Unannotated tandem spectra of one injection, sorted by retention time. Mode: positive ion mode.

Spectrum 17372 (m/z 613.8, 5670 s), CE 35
	546.5 100
	595.1 92
	596.2 39

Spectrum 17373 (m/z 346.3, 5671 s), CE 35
	141.2 26
	149.1 17
	223.0 62
	231.9 26
	240.1 12
	249.9 22
	268.1 44
	279.5 100
	304.9 32
	328.2 26

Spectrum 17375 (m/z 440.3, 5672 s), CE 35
	186.4 29
	195.5 10
	225.1 20
	239.2 12
	277.2 51
	305.2 13
	353.3 100
	366.0 17
	385.1 38
	389.3 92
	404.9 18
	411.0 12
	422.3 36

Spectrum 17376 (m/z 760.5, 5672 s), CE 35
	196.2 14
	373.5 35
	549.2 11
	638.8 9
	639.4 13
	724.5 17
	742.0 27
	743.0 100
	743.6 46

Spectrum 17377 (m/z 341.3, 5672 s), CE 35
	137.4 5
	151.2 21
	287.2 7
	307.2 4
	325.3 100
	326.2 6

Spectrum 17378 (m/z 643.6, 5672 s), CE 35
	214.3 18
	352.7 13
	355.1 65
	390.2 29
	434.0 48
	507.9 45
	549.2 33
	597.8 100
	607.1 46
	625.2 23

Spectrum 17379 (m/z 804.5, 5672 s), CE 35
	327.0 7
	357.6 5
	373.3 8
	450.2 13
	463.8 21
	489.0 16
	567.5 26
	596.1 5
	655.3 9
	681.1 7
	787.5 100

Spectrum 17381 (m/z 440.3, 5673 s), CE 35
	153.1 24
	165.2 25
	174.9 57
	211.3 100
	277.1 33
	391.2 19
	395.0 88
	400.6 52
	408.3 19
	409.1 39
	422.2 99

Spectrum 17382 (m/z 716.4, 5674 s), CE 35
	373.0 16
	445.2 39
	659.1 16
	697.8 21
	699.3 100

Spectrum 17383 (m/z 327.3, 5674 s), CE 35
	141.0 5
	211.9 5
	214.0 4
	228.3 6
	250.2 11
	279.1 6
	282.2 4
	297.0 21
	310.3 100
	311.3 9

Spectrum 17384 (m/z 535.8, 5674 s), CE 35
	281.1 73
	307.3 57
	312.4 55
	314.2 45
	389.2 20
	450.4 60
	457.0 45
	465.4 54
	467.4 52
	475.2 43
	482.9 34
	486.5 87
	493.9 43
	499.1 32
	499.8 19
	517.4 70
	518.2 100

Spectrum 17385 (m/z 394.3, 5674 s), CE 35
	177.2 14
	254.5 49
	299.2 15
	304.2 7
	310.2 16
	333.0 10
	340.1 31
	341.3 20
	349.8 36
	359.2 11
	367.4 19
	377.1 100

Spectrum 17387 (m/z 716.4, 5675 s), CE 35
	222.9 5
	311.3 8
	313.4 15
	351.4 16
	373.2 14
	375.4 6
	506.9 5
	549.5 6
	611.4 7
	636.1 7
	646.8 20
	655.1 5
	699.4 100

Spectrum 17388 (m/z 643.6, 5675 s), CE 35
	314.7 97
	513.0 100
	581.3 33

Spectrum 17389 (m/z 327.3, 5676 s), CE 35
	213.1 5
	244.2 5
	246.3 6
	250.3 7
	252.2 5
	279.1 20
	282.2 11
	292.4 15
	297.2 50
	310.2 100
	311.2 7

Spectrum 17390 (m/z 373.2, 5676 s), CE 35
	117.3 5
	123.0 5
	194.9 7
	239.4 7
	242.1 10
	265.2 9
	279.2 12
	281.2 33
	283.4 7
	297.3 8
	301.1 6
	311.1 16
	337.3 16
	341.4 4
	342.1 4
	354.4 19
	355.2 100
	356.1 6

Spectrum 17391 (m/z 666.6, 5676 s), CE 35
	216.9 30
	431.4 17
	435.5 17
	480.7 18
	501.4 19
	511.7 24
	567.3 42
	582.3 52
	584.3 15
	613.0 13
	622.0 58
	629.7 13
	638.1 100
	639.4 30
	648.1 95
	648.8 71

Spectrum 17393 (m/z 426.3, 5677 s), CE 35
	121.2 10
	156.8 6
	280.3 19
	339.5 15
	395.0 14
	408.1 100
	409.0 13

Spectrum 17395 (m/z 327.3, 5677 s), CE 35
	111.1 5
	125.9 12
	129.0 5
	137.0 4
	156.1 20
	189.6 5
	214.3 9
	227.2 5
	250.1 10
	279.4 6
	286.8 4
	292.3 6
	297.0 19
	298.3 5
	310.3 100
	311.4 5

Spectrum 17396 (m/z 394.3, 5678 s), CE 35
	154.8 36
	348.4 93
	363.0 100
	374.1 22
	376.7 63
	377.3 44

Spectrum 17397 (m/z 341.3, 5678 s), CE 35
	106.9 6
	157.0 5
	185.0 4
	325.2 100

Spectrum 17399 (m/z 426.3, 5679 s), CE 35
	181.2 19
	203.5 24
	263.3 48
	276.1 100
	281.0 11
	381.1 10
	385.0 21
	390.4 30
	408.0 74
	408.6 40

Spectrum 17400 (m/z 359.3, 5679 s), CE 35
	169.2 5
	247.4 8
	251.3 76
	265.2 22
	341.3 100
	342.5 4

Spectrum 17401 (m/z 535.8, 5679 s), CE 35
	187.4 37
	231.7 100
	258.5 62
	315.2 42
	398.5 25
	405.8 56
	421.4 27
	426.2 87
	453.7 94

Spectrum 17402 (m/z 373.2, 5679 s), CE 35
	117.1 33
	125.1 23
	180.8 13
	213.0 9
	271.2 39
	298.9 12
	303.1 20
	324.3 9
	325.3 15
	339.1 25
	355.3 100
	356.0 36

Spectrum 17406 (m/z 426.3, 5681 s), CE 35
	123.0 20
	173.0 21
	193.0 15
	243.1 100
	281.5 15
	390.5 15
	391.5 17
	408.3 42
	409.5 28

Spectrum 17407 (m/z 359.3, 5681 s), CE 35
	209.2 7
	247.2 8
	251.3 49
	265.3 34
	341.3 100
	342.6 8
	343.4 4

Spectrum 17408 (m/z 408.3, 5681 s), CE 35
	247.2 78
	251.0 36
	329.5 20
	355.0 49
	362.2 50
	372.8 56
	385.2 36
	390.3 100

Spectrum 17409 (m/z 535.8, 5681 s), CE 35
	166.7 22
	243.9 62
	280.3 28
	281.2 5
	282.4 21
	399.7 22
	414.4 33
	447.3 48
	472.2 34
	489.5 10
	517.3 100
	518.9 13

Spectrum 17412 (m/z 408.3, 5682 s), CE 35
	186.8 27
	263.2 18
	283.1 19
	285.3 56
	339.6 39
	359.3 40
	367.2 11
	390.3 100

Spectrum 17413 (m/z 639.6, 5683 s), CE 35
	275.1 92
	289.1 21
	327.2 48
	359.3 28
	389.4 100
	462.5 34
	525.4 63
	620.8 62

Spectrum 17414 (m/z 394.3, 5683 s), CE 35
	204.8 5
	283.6 4
	325.5 7
	363.2 15
	376.4 18
	377.4 100
	385.5 19

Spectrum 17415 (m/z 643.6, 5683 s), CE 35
	326.1 66
	335.5 100
	423.2 40
	442.2 20
	508.2 14
	537.0 10
	573.6 11
	598.0 69
	607.3 17
	624.8 58
	625.7 59

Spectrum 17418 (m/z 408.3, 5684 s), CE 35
	175.2 19
	269.2 15
	287.3 19
	318.9 23
	323.5 23
	350.4 17
	358.9 37
	367.4 9
	390.4 100
	391.4 44

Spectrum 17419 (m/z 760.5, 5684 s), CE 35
	307.2 15
	311.3 23
	367.0 7
	471.2 16
	742.7 58
	743.4 100

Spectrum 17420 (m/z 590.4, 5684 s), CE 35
	174.4 7
	273.3 19
	331.1 14
	447.4 11
	472.9 8
	522.7 11
	545.9 5
	555.9 24
	558.0 13
	573.5 100

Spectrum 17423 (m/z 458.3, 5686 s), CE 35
	173.2 21
	211.4 17
	240.6 15
	243.0 12
	248.9 16
	269.5 47
	279.3 28
	281.5 64
	298.4 37
	381.2 26
	390.1 51
	391.3 19
	423.0 66
	439.3 45
	440.4 73
	441.0 100
	441.7 18

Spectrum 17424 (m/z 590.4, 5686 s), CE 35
	202.1 11
	359.3 7
	419.5 9
	447.4 14
	470.2 5
	523.5 11
	536.9 12
	569.5 4
	573.4 100

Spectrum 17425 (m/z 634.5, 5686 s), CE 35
	273.2 6
	335.1 4
	369.3 10
	463.3 5
	491.5 5
	511.1 9
	546.7 5
	615.7 8
	617.3 100

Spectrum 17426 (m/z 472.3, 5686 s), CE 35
	205.4 26
	265.2 51
	267.1 37
	299.3 46
	315.1 39
	329.3 37
	356.9 93
	377.4 89
	381.3 22
	385.2 44
	403.0 43
	418.7 28
	430.8 51
	440.9 63
	454.1 100
	457.7 15

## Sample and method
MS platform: LTQ-FT (Thermo Fisher Scientific)
Sample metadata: blank injection
Study: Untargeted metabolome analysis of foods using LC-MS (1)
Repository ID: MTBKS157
